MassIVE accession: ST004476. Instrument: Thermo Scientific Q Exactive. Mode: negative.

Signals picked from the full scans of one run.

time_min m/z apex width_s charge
16.98 504.971 1.3e6 20 -
16.98 78.959 1.1e6 3 -
16.98 546.473 7.0e5 12 -
16.98 582.981 5.6e5 2 -
16.98 140.961 2.8e6 2 -
16.98 223.128 1.5e6 5 -
16.98 304.857 6.7e5 4 -
16.99 721.958 7.6e5 11 -
17.00 82.003 6.7e5 4 -
17.00 387.276 5.1e5 4 -
17.01 565.968 5.6e5 14 -
17.02 141.072 8.7e6 11 -
17.02 587.474 7.5e5 6 -
17.02 554.013 5.6e5 12 -
17.02 140.963 9.9e6 12 -
17.02 680.958 2.1e6 30 1
17.02 658.975 1.7e6 31 -
17.02 756.039 5.9e5 2 -
17.02 836.976 5.6e5 9 -
17.03 720.950 5.3e5 2 -
17.03 410.987 1.4e7 34 -
17.03 512.986 1.5e6 26 -
17.03 754.974 7.2e5 24 -
17.03 635.991 6.9e5 3 -
17.03 746.985 5.5e5 2 -
17.03 616.984 5.3e5 1 -
17.04 342.979 1.1e6 38 -
17.04 78.959 1.0e6 10 -
17.04 664.983 5.3e5 4 2
17.04 545.972 1.5e6 28 -
17.04 582.980 6.1e5 5 -
17.04 387.265 5.4e5 11 -
17.05 142.996 5.9e6 6 1
17.05 554.991 7.0e5 2 -
17.05 845.960 5.8e5 3 -
17.05 492.990 1.2e7 30 -
17.05 222.910 1.3e6 15 -
17.06 429.023 6.3e5 18 -
17.07 119.017 3.9e6 3 -
17.09 705.984 5.4e5 5 -
17.10 106.041 1.3e6 2 -
17.10 809.521 7.3e5 4 -
17.10 83.025 5.6e5 4 -
17.10 446.964 2.0e6 34 -
17.10 696.988 1.9e6 27 -
17.10 844.963 1.7e6 20 -
17.10 628.476 8.8e5 19 -
17.10 494.995 5.9e5 3 -
17.10 639.956 5.3e5 8 -
17.11 615.995 4.2e6 19 -
17.11 668.977 2.1e6 18 -
17.11 762.960 1.8e6 26 -
17.11 822.978 7.6e5 26 -
17.11 141.965 5.1e5 18 -
17.11 346.019 3.5e6 32 -
17.11 209.004 1.3e6 30 -
17.11 740.976 1.0e6 26 -
17.11 792.482 8.3e5 11 -
17.11 698.998 7.1e5 8 -
17.11 860.994 6.6e5 18 -
17.11 455.013 6.0e5 20 -
17.11 692.972 5.2e5 9 -
17.12 627.975 2.1e6 24 -
17.12 926.965 1.5e6 17 -
17.12 778.992 1.3e6 24 -
17.12 606.970 6.6e5 6 -
17.12 802.953 5.4e5 17 -
17.12 140.962 8.5e6 4 -
17.12 304.848 1.2e6 5 -
17.12 305.190 1.1e6 9 -
17.12 386.776 6.7e5 18 -
17.12 513.487 5.1e5 3 -
17.13 82.003 6.8e5 6 -
17.13 553.011 4.2e6 26 -
17.13 657.497 1.6e6 17 -
17.13 412.991 5.0e5 6 -
17.14 119.017 4.0e6 11 -
17.14 347.020 9.6e5 20 -
17.14 451.989 5.4e5 3 -
17.14 746.985 5.1e5 3 -
17.14 510.025 1.2e6 26 1
17.15 263.012 3.8e7 37 -
17.15 427.018 1.9e7 30 -
17.15 224.023 1.8e7 30 -
17.15 141.070 1.1e7 5 -
17.15 604.014 2.0e6 16 -
17.15 832.982 1.4e6 13 -
17.15 387.272 8.7e5 24 -
17.15 904.982 5.1e5 3 -
17.16 345.015 4.0e7 33 -
17.16 106.041 1.4e6 2 -
17.16 304.856 1.2e6 16 -
17.16 751.480 1.1e6 14 2
17.16 669.478 1.1e6 19 -
17.16 768.521 1.0e6 12 -
17.16 756.039 8.4e5 8 2
17.16 610.969 7.6e5 26 -
17.16 717.016 7.3e5 19 -
17.16 493.492 6.5e5 6 -
17.16 616.997 6.1e5 7 -
17.16 647.971 6.2e5 5 -
17.16 781.002 6.0e5 3 -
17.16 688.974 5.2e5 3 -
17.17 470.033 9.8e6 21 -
17.17 614.985 2.1e6 31 -
17.17 222.911 1.6e6 7 -
17.17 471.009 1.4e6 27 -
17.17 528.967 1.2e6 30 -
17.17 576.997 6.5e5 11 -
17.17 873.983 1.1e6 12 -
17.17 727.519 1.0e6 14 -
17.17 143.023 8.8e5 35 -
17.17 850.523 6.3e5 5 2
17.18 656.996 1.3e7 20 -
17.18 225.024 3.1e6 30 -
17.18 750.980 1.9e6 16 -
17.18 291.007 1.4e6 28 -
17.18 635.040 1.1e6 16 1
17.18 833.483 9.9e5 7 -
17.18 78.959 9.0e5 6 -
17.18 533.991 3.6e6 21 2
17.18 264.016 2.8e6 36 -
17.18 386.787 6.9e5 8 -
17.19 904.007 1.4e6 12 -
17.19 862.002 1.3e6 12 2
17.19 142.012 8.8e5 5 -
17.19 914.985 7.7e5 10 -
17.19 551.032 4.1e7 20 -
17.19 738.999 1.0e7 19 1
17.19 509.021 8.5e6 26 -
17.19 821.002 7.0e6 18 1
17.19 697.998 3.2e6 13 -
17.19 471.033 2.5e6 21 -
17.19 657.999 2.4e6 19 -
17.19 575.998 2.1e6 24 -
17.19 791.981 1.8e6 12 -
17.19 553.036 1.7e6 16 1
17.19 809.021 1.5e6 7 2
17.19 821.502 1.2e6 11 2
17.19 604.515 9.7e5 9 -
17.19 554.014 8.9e5 14 -
17.19 717.044 6.9e5 12 -
17.19 838.042 5.9e5 7 -
17.19 513.487 5.4e5 4 -
17.19 710.974 5.1e5 4 -
17.20 141.017 1.2e9 35 1
17.20 305.023 2.6e8 26 -
17.20 223.020 2.6e8 30 -
17.20 387.026 1.6e8 24 1
17.20 469.029 7.8e7 21 -
17.20 307.027 4.6e6 25 -
17.20 634.038 4.0e6 19 -
17.20 591.024 2.5e6 24 -
17.20 493.995 1.5e6 28 -
17.20 636.017 5.2e5 12 -
17.20 850.023 1.1e6 10 -
17.20 635.991 8.2e5 12 -
17.20 101.061 8.0e5 9 -
17.20 915.486 6.3e5 5 -
17.21 124.002 6.3e5 14 -
17.21 143.021 1.1e7 34 -
17.21 879.044 2.7e6 16 -
17.21 563.013 1.4e6 8 -
17.21 944.005 8.4e5 7 -
17.21 967.967 5.4e5 2 -
17.22 903.005 4.4e6 18 -
17.22 985.007 2.6e6 13 -
17.22 709.978 1.9e6 16 2
17.22 616.496 1.8e6 16 -
17.22 553.988 1.6e6 24 2
17.22 885.964 8.3e5 1 -
17.22 891.024 8.3e5 9 2
17.22 932.526 5.5e5 4 -
17.22 996.988 5.3e5 6 -
17.22 646.018 5.3e5 4 -
17.22 140.965 7.7e6 2 -
17.22 575.494 1.7e6 17 -
17.22 73.029 8.1e5 21 -
17.23 645.015 2.9e6 9 2
17.23 686.017 2.5e6 12 2
17.23 106.041 2.2e6 2 -
17.23 727.018 2.0e6 12 -
17.23 83.025 1.6e6 2 -
17.23 961.046 1.0e6 12 -
17.23 265.017 6.6e5 33 -
17.23 715.539 6.1e5 1 -
17.23 109.041 5.8e5 2 -
17.23 659.001 5.4e5 17 -
17.23 306.026 2.4e7 26 -
17.23 633.035 2.2e7 18 -
17.23 574.993 1.6e7 25 -
17.23 715.038 1.3e7 18 1
17.23 552.036 6.5e6 20 -
17.23 797.041 5.5e6 16 1
17.23 635.014 2.3e6 24 -
17.23 780.000 2.0e6 15 2
17.23 768.020 1.9e6 11 -
17.23 698.499 1.6e6 13 -
17.23 594.989 1.3e6 21 -
17.23 373.010 1.1e6 24 -
